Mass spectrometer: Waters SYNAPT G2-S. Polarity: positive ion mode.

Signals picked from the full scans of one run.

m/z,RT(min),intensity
413.268,10.97,6.1e2
841.639,10.97,5.2e2
672.452,10.97,4.7e2
720.532,10.97,4.6e2
627.422,10.97,4.4e2
815.645,10.97,4.2e2
672.535,10.97,3.4e2
780.704,10.97,3.4e2
776.546,10.97,3.2e2
618.563,10.99,3.8e2
638.484,10.99,3.3e2
664.507,11.01,2.1e3
337.104,11.01,3.7e2
869.700,11.02,5.5e2
915.687,11.02,4.0e2
796.612,11.05,2.2e3
822.754,11.05,1.1e3
538.356,11.05,7.6e2
850.776,11.05,7.5e2
825.773,11.05,6.3e2
796.741,11.05,6.0e2
808.733,11.05,4.2e2
447.347,11.05,4.2e2
834.748,11.05,4.2e2
856.739,11.05,4.2e2
853.728,11.05,4.1e2
811.757,11.05,4.1e2
550.414,11.05,4.0e2
689.528,11.05,3.8e2
898.785,11.05,3.7e2
495.354,11.05,3.6e2
583.404,11.05,3.5e2
820.643,11.05,3.5e2
952.730,11.05,3.4e2
787.578,11.05,3.2e2
469.328,11.07,3.5e3
485.301,11.07,3.2e3
691.489,11.07,6.2e2
817.657,11.07,5.1e2
703.546,11.07,4.9e2
792.589,11.07,4.7e2
482.400,11.07,3.8e2
556.404,11.09,8.9e2
813.696,11.09,3.2e2
733.518,11.10,6.5e2
705.499,11.10,4.9e2
832.694,11.10,4.4e2
915.672,11.10,4.1e2
230.140,11.10,3.8e2
895.712,11.10,3.6e2
734.539,11.10,3.4e2
575.498,11.12,4.4e2
846.693,11.12,4.2e2
553.368,11.12,3.8e2
823.756,11.12,3.7e2
891.678,11.12,3.7e2
752.586,11.14,2.5e3
537.534,11.14,5.9e2
864.677,11.14,5.7e2
199.181,11.14,3.6e2
724.606,11.14,3.5e2
560.518,11.14,3.4e2
606.474,11.14,3.4e2
621.451,11.15,6.5e2
815.655,11.15,6.0e2
559.516,11.15,3.9e2
859.703,11.15,3.9e2
675.507,11.15,3.9e2
335.168,11.15,3.4e2
621.444,11.17,7.7e2
733.529,11.17,4.1e2
908.695,11.17,3.9e2
804.655,11.17,3.8e2
832.237,11.17,3.5e2
806.722,11.17,3.2e2
511.355,11.17,3.2e2
843.672,11.19,5.2e2
594.455,11.19,4.1e2
550.338,11.19,4.0e2
684.576,11.19,3.9e2
842.671,11.19,3.7e2
595.414,11.19,3.6e2
686.549,11.19,3.2e2
640.586,11.21,5.2e3
577.442,11.21,2.6e3
829.667,11.21,6.8e2
848.770,11.21,5.5e2
605.472,11.21,4.3e2
638.486,11.21,4.2e2
700.571,11.21,3.8e2
228.204,11.21,3.6e2
747.562,11.21,3.5e2
738.580,11.21,3.3e2
572.487,11.22,1.8e3
383.315,11.22,1.1e3
173.078,11.22,3.6e2
350.254,11.22,3.4e2
748.561,11.22,3.3e2
532.469,11.22,3.3e2
593.416,11.24,5.6e3
708.561,11.24,2.1e3
666.601,11.24,8.7e2
448.376,11.24,8.0e2
689.531,11.24,4.0e2
826.634,11.24,3.6e2
150.113,11.24,3.3e2
468.389,11.24,3.2e2
393.239,11.24,3.2e2
705.506,11.26,8.2e2
580.513,11.26,4.6e2
898.784,11.26,4.4e2
884.753,11.26,3.6e2
551.328,11.27,7.0e2
539.379,11.27,5.5e2
708.513,11.27,4.4e2
656.492,11.27,4.0e2
726.540,11.27,3.9e2
250.178,11.27,3.4e2
626.658,11.29,3.9e3
607.390,11.29,1.7e3
610.574,11.29,1.1e3
731.495,11.29,4.6e2
736.544,11.29,4.5e2
495.267,11.29,4.3e2
891.667,11.29,3.9e2
694.030,11.32,1.6e3
721.508,11.32,9.8e2
680.480,11.32,8.2e2
836.767,11.32,7.5e2
824.766,11.32,7.3e2
768.706,11.32,6.3e2
733.540,11.32,5.9e2
706.509,11.32,5.9e2
897.727,11.32,5.7e2
876.800,11.32,5.1e2
731.489,11.32,4.9e2
787.618,11.32,4.6e2
549.485,11.32,4.3e2
827.636,11.32,4.0e2
708.502,11.32,3.9e2
482.404,11.32,3.8e2
849.769,11.32,3.7e2
726.625,11.32,3.6e2
439.200,11.32,3.4e2
809.744,11.32,3.3e2
801.634,11.32,3.3e2
494.352,11.32,3.2e2
664.535,11.34,1.8e3
566.389,11.34,5.0e2
811.758,11.34,4.5e2
552.504,11.34,4.5e2
577.335,11.34,4.4e2
832.687,11.34,4.4e2
870.708,11.34,4.1e2
864.684,11.34,3.7e2
883.706,11.34,3.6e2
885.731,11.34,3.4e2
823.748,11.34,3.2e2
505.182,11.35,8.6e2
776.536,11.35,4.9e2
863.634,11.35,4.6e2
731.578,11.35,4.0e2
693.528,11.37,2.0e3
846.700,11.37,5.8e2
733.528,11.37,4.8e2
814.593,11.37,4.1e2
825.773,11.37,4.1e2
766.691,11.37,3.9e2
964.768,11.37,3.4e2
666.603,11.39,7.6e2
665.384,11.39,3.6e2
856.723,11.39,3.2e2
485.302,11.41,2.5e3
921.729,11.41,6.7e2
816.648,11.41,3.4e2
831.682,11.42,8.4e2
817.670,11.42,7.6e2
747.553,11.42,7.5e2
869.703,11.42,5.4e2
354.286,11.42,4.7e2
512.415,11.42,3.9e2
816.663,11.42,3.8e2
717.512,11.42,3.5e2
702.534,11.42,3.5e2
583.405,11.42,3.4e2
614.486,11.42,3.2e2
483.344,11.44,4.5e2
787.676,11.44,4.0e2
898.732,11.44,4.0e2
423.220,11.44,3.8e2
489.278,11.44,3.6e2
692.616,11.44,3.6e2
761.567,11.44,3.6e2
620.509,11.46,8.8e2
638.478,11.46,3.9e2
668.617,11.46,3.7e2
833.241,11.46,3.3e2
333.334,11.47,1.6e3
667.561,11.47,4.1e2
842.678,11.47,3.3e2
920.742,11.49,4.6e2
814.582,11.49,4.5e2
577.516,11.49,3.5e2
782.727,11.49,3.4e2
672.532,11.49,3.4e2
843.690,11.51,6.5e2
858.699,11.51,5.9e2
473.308,11.51,5.0e2
706.510,11.51,4.9e2
851.789,11.51,3.9e2
895.717,11.51,3.9e2
789.631,11.53,6.1e2
803.654,11.53,4.8e2
823.760,11.53,4.8e2
402.357,11.53,4.7e2
133.063,11.53,4.2e2
550.416,11.53,3.6e2
738.560,11.53,3.4e2
764.562,11.53,3.3e2
569.364,11.54,6.9e2
776.534,11.54,5.4e2
689.489,11.54,4.4e2
556.440,11.54,3.5e2
499.315,11.54,3.4e2
654.601,11.54,3.4e2
677.473,11.54,3.2e2
577.434,11.56,4.6e2
577.332,11.56,4.6e2
910.714,11.56,3.9e2
746.541,11.56,3.6e2
919.696,11.56,3.5e2
883.714,11.56,3.4e2
842.719,11.56,3.3e2
570.596,11.59,3.2e3
845.693,11.59,1.0e3
871.720,11.59,7.2e2
919.709,11.59,6.0e2
921.741,11.59,5.2e2
797.740,11.59,5.2e2
838.783,11.59,5.1e2
789.642,11.59,4.2e2
790.577,11.59,4.1e2
841.722,11.59,3.8e2
900.797,11.59,3.8e2
788.639,11.59,3.5e2
764.554,11.59,3.5e2
834.753,11.59,3.4e2
777.547,11.59,3.3e2
551.631,11.61,1.4e3
682.507,11.61,6.1e2
815.642,11.61,4.2e2
733.578,11.61,3.3e2
1019.775,11.62,6.7e3
1035.747,11.62,3.8e3
522.597,11.62,5.4e2
576.482,11.62,3.7e2
545.460,11.62,3.2e2
462.290,11.64,4.8e2
816.587,11.64,3.9e2
705.541,11.64,3.5e2
133.086,11.66,4.7e2
923.742,11.66,4.3e2
830.667,11.66,3.9e2
217.105,11.66,3.5e2
845.704,11.67,9.2e2
723.552,11.67,7.2e2
594.368,11.69,4.8e2
783.601,11.69,4.2e2
801.634,11.69,3.8e2
638.553,11.69,3.3e2
801.646,11.71,4.9e2
836.761,11.71,4.7e2
866.691,11.71,4.4e2
825.777,11.71,4.0e2
827.623,11.71,3.6e2
172.095,11.71,3.5e2
804.656,11.71,3.3e2
549.416,11.73,5.5e2
717.507,11.73,4.3e2
728.603,11.73,3.7e2
722.550,11.76,1.6e3
796.732,11.76,6.2e2
663.462,11.76,5.6e2
489.284,11.76,5.0e2
271.060,11.76,4.7e2
312.363,11.76,3.7e2
745.551,11.76,3.3e2
790.591,11.76,3.2e2
869.696,11.78,6.6e2
842.670,11.78,4.8e2
950.717,11.78,4.2e2
539.366,11.78,4.2e2
790.640,11.78,3.2e2
892.673,11.79,4.7e2
654.599,11.79,4.2e2
696.588,11.79,3.9e2
919.720,11.79,3.3e2
831.675,11.81,6.8e2
815.649,11.81,6.2e2
871.704,11.81,5.8e2
844.690,11.81,5.6e2
846.705,11.81,5.0e2
906.677,11.81,4.2e2
703.542,11.81,3.7e2
442.299,11.81,3.5e2
746.550,11.81,3.2e2
732.505,11.83,6.4e2
782.723,11.83,5.3e2
820.742,11.83,4.7e2
874.784,11.83,4.6e2
689.471,11.83,4.4e2
759.553,11.83,4.1e2
780.703,11.83,3.4e2
824.770,11.86,1.4e3
817.666,11.86,1.0e3
810.752,11.86,1.0e3
850.784,11.86,8.7e2
551.502,11.86,7.5e2
841.666,11.86,7.2e2
794.721,11.86,7.0e2
733.538,11.86,6.9e2
506.317,11.86,6.5e2
544.457,11.86,5.8e2
354.285,11.86,5.2e2
849.773,11.86,4.7e2
813.636,11.86,4.4e2
877.803,11.86,4.3e2
801.695,11.86,4.2e2
895.713,11.86,4.2e2
729.569,11.86,3.9e2
867.689,11.86,3.8e2
720.524,11.86,3.6e2
603.533,11.86,3.5e2
806.722,11.86,3.4e2
195.123,11.86,3.4e2
799.680,11.86,3.3e2
771.556,11.86,3.2e2
877.653,11.87,4.0e2
691.494,11.87,3.9e2
801.683,11.87,3.6e2
801.645,11.87,3.5e2
703.491,11.87,3.5e2
731.521,11.87,3.3e2
563.501,11.87,3.3e2
689.529,11.87,3.3e2
862.660,11.89,7.0e2
745.540,11.89,4.9e2
827.707,11.89,4.5e2
719.543,11.89,3.7e2
883.714,11.89,3.3e2
283.263,11.91,6.6e2
908.701,11.91,4.9e2
731.529,11.91,4.6e2
215.126,11.91,4.6e2
638.482,11.91,4.2e2
870.740,11.93,5.1e2
577.519,11.93,4.8e2
903.727,11.93,3.9e2
946.755,11.93,3.8e2
822.663,11.93,3.3e2
351.017,11.94,8.2e2
818.656,11.94,5.2e2
215.125,11.94,4.9e2
827.647,11.94,4.7e2
863.657,11.94,4.2e2
856.734,11.94,4.0e2
686.556,11.94,3.8e2
810.765,11.94,3.7e2
895.727,11.94,3.4e2
258.282,11.96,6.8e2
906.694,11.96,6.0e2
665.389,11.96,3.7e2
357.212,11.98,8.2e2
815.639,11.98,4.6e2
827.625,11.98,4.6e2
667.452,11.98,3.7e2
717.564,11.98,3.6e2
824.782,11.98,3.5e2
719.514,11.99,4.7e2
863.673,11.99,3.6e2
626.661,12.01,4.0e2
351.141,12.01,3.9e2
870.702,12.01,3.9e2
526.431,12.01,3.8e2
898.733,12.01,3.6e2
815.697,12.01,3.3e2
818.638,12.03,7.4e2
258.279,12.03,6.5e2
902.728,12.03,3.8e2
776.528,12.03,3.5e2
856.693,12.03,3.4e2
792.618,12.03,3.3e2
250.176,12.03,3.2e2
818.628,12.05,6.2e2
495.352,12.05,5.1e2
818.678,12.05,4.1e2
859.701,12.05,4.0e2
921.726,12.05,4.0e2
714.586,12.05,4.0e2
897.719,12.06,6.0e2
